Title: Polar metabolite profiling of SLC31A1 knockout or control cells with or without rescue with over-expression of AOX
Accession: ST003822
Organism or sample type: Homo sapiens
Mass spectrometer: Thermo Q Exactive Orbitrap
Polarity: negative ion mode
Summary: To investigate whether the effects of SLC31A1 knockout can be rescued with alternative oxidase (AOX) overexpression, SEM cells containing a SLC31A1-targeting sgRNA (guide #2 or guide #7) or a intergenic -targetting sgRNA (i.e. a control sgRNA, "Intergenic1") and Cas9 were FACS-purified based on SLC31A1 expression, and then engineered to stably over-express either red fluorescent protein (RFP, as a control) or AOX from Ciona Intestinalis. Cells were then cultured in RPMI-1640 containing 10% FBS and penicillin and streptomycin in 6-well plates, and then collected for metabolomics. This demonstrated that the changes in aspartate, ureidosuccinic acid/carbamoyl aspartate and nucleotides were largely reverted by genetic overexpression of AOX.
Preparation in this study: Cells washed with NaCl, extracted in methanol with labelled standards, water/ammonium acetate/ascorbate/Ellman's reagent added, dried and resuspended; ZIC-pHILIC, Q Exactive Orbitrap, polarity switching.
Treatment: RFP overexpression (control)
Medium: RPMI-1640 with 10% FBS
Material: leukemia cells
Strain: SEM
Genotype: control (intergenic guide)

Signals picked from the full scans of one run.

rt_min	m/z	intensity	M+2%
12.22	267.072	2.4e5	-
12.22	237.026	1.7e5	-
12.22	115.077	1.6e5	-
12.22	193.036	1.1e5	-
12.22	219.051	1.1e5	-
12.22	146.025	1.1e5	-
12.22	129.092	9.0e4	-
12.22	420.048	8.0e4	-
12.22	143.035	7.8e4	-
12.22	315.036	6.9e4	-
12.22	441.069	6.7e4	-
12.22	177.041	6.6e4	-
12.24	559.099	1.4e5	-
12.25	189.021	1.2e5	-
12.25	385.063	9.5e4	-
12.27	345.047	8.0e4	-
12.27	535.095	7.7e4	-
12.27	153.946	7.5e4	-
12.27	251.041	7.4e4	-
12.27	241.036	6.9e4	-
12.29	257.982	1.7e5	-
12.29	391.033	1.3e5	-
12.29	379.033	1.1e5	-
12.30	565.107	1.4e5	-
12.30	363.057	8.8e4	-
12.30	319.049	8.3e4	-
12.32	307.031	5.3e5	-
12.32	378.050	3.3e5	-
12.32	449.057	2.2e5	-
12.32	431.048	1.7e5	-
12.32	337.059	1.1e5	-
12.32	477.069	1.1e5	-
12.32	355.053	8.3e4	-
12.32	185.987	7.5e4	-
12.34	349.042	2.5e5	-
12.35	99.009	7.6e5	-
12.35	141.020	2.1e5	-
12.35	153.990	1.3e5	-
12.35	377.053	9.2e4	-
12.37	383.047	2.8e5	-
12.37	200.998	1.7e5	-
12.37	533.079	1.7e5	-
12.37	146.018	1.4e5	-
12.37	509.079	8.7e4	-
12.37	112.004	7.2e4	-
12.40	371.027	1.8e5	-
12.40	249.026	1.8e5	-
12.40	403.053	1.7e5	-
12.40	154.004	1.2e5	-
12.40	341.016	1.1e5	-
12.40	611.114	9.2e4	-
12.43	153.991	1.2e5	-
12.43	169.087	7.0e4	-
12.45	487.096	7.1e4	-
12.48	123.999	1.1e6	-
12.48	261.025	5.0e5	-
12.48	312.037	3.1e5	-
12.48	391.053	1.4e5	-
12.48	189.041	1.1e5	-
12.50	317.052	8.6e4	-
12.50	216.015	8.3e5	-
12.50	198.005	6.0e5	-
12.50	87.009	5.7e5	-
12.50	172.026	2.8e5	-
12.50	452.077	7.0e4	-
12.52	426.058	1.4e5	-
12.53	427.055	6.5e5	-
12.53	387.058	2.2e5	-
12.55	451.074	3.1e5	-
12.58	361.042	4.5e5	-
12.58	381.032	1.7e5	-
12.61	199.008	6.8e4	-
12.63	353.037	2.9e5	-
12.63	309.047	1.6e5	-
12.63	567.123	9.6e4	-
12.63	235.046	8.2e4	-
12.65	515.090	2.7e5	-
12.65	505.063	6.6e4	-
12.68	579.029	1.1e5	-
12.71	128.035	7.8e5	-
12.71	231.051	1.3e5	-
12.71	477.069	8.3e4	-
12.71	166.999	6.7e4	-
12.71	538.084	6.6e4	-
12.73	369.009	1.7e5	-
12.73	347.004	7.4e4	-
12.76	162.894	1.1e5	-
12.76	187.966	1.1e5	-
12.76	240.871	8.1e4	-
12.76	143.976	7.0e4	-
12.78	231.015	6.6e5	-
12.78	159.030	6.8e5	-
12.78	285.026	1.5e5	-
12.78	345.059	1.2e5	-
12.78	518.090	9.5e4	-
12.78	160.893	7.6e4	-
12.78	159.894	7.4e4	-
12.81	424.055	7.6e4	-
12.81	154.004	7.6e4	-
12.83	245.031	3.1e5	-
12.84	169.015	6.0e5	-
12.84	303.036	3.2e5	-
12.84	187.025	2.6e5	-
12.84	409.044	2.3e5	-
12.84	493.064	1.2e5	-
12.86	397.044	1.3e5	-
12.86	157.014	2.4e5	-
12.86	215.998	8.7e4	-
12.86	581.101	8.1e4	-
12.88	379.034	1.9e5	-
12.89	219.015	2.4e5	-
12.89	537.105	1.5e5	-
12.89	139.004	1.0e5	-
12.89	477.090	9.5e4	-
12.89	154.004	6.9e4	-
12.89	185.119	6.6e4	-
12.91	297.047	1.1e5	-
12.91	124.988	1.0e5	-
12.94	339.046	1.0e5	-
12.94	379.016	1.0e5	-
12.97	73.030	1.8e5	-
12.97	210.986	1.5e5	-
12.97	235.010	6.6e4	-
12.99	121.030	4.4e5	-
13.04	365.037	1.6e5	-
13.07	307.031	5.3e5	-
13.07	659.094	1.4e5	-
13.07	292.978	1.4e5	-
13.07	148.986	6.9e4	-
13.12	140.983	1.6e5	-
13.12	293.052	1.2e5	-
13.14	370.956	1.1e5	-
13.15	367.053	2.7e5	-
13.15	72.993	1.0e5	-
13.20	319.032	5.2e5	-
13.20	343.031	1.3e5	-
13.24	265.021	9.6e4	-
13.27	419.048	4.6e5	-
13.27	373.042	2.7e5	-
13.27	345.059	1.4e5	-
13.27	467.070	9.3e4	-
13.30	153.020	7.0e4	-
13.33	240.052	5.2e5	-
13.33	289.021	3.5e5	-
13.33	159.528	2.2e5	-
13.33	216.052	2.0e5	-
13.33	487.073	8.2e4	-
13.33	284.042	7.1e4	-
13.35	635.094	7.7e4	-
13.35	342.045	5.0e5	-
13.35	364.027	1.2e5	-
13.35	172.062	9.7e4	-
13.35	663.117	9.5e4	-
13.35	424.036	7.8e4	-
13.35	495.062	7.2e4	-
13.38	128.036	9.1e5	-
13.38	197.010	2.9e5	-
13.38	110.025	2.7e5	-
13.38	533.079	1.4e5	-
13.40	335.063	1.4e5	-
13.40	355.053	1.3e5	-
13.40	286.021	8.1e4	-
13.40	435.079	2.5e5	-
13.40	433.063	2.0e5	-
13.40	437.058	1.9e5	-
13.43	281.249	1.9e5	-
13.45	331.032	3.9e5	-
13.45	213.982	2.9e5	-
13.45	227.020	2.6e5	-
13.45	479.069	2.3e5	-
13.45	381.031	7.7e4	-
13.51	317.016	8.2e4	-
13.56	273.026	2.4e5	-
13.63	259.010	2.0e5	-
13.63	445.063	1.4e5	-
13.66	369.009	7.2e4	-
13.66	153.113	7.1e4	-
13.66	529.084	7.0e4	-
13.68	285.026	1.9e5	-
13.68	393.032	1.2e5	-
13.68	370.042	6.8e4	-
13.74	395.048	8.8e4	-
13.74	463.074	7.8e4	-
13.76	349.031	8.0e4	-
13.76	88.988	9.9e5	-
13.76	207.015	4.5e5	-
13.76	265.020	2.6e5	-
13.76	146.046	2.3e5	-
13.76	351.058	2.1e5	-
13.76	257.982	1.4e5	-
13.76	175.032	1.2e5	-
13.78	336.058	7.7e4	-
13.79	271.010	1.8e5	-
13.79	415.052	6.6e4	-
13.82	359.063	1.0e5	-
13.89	541.068	1.4e5	-
13.92	135.945	1.3e5	-
13.94	275.041	9.2e5	2
13.94	169.015	2.2e5	-
14.07	254.982	1.5e5	-
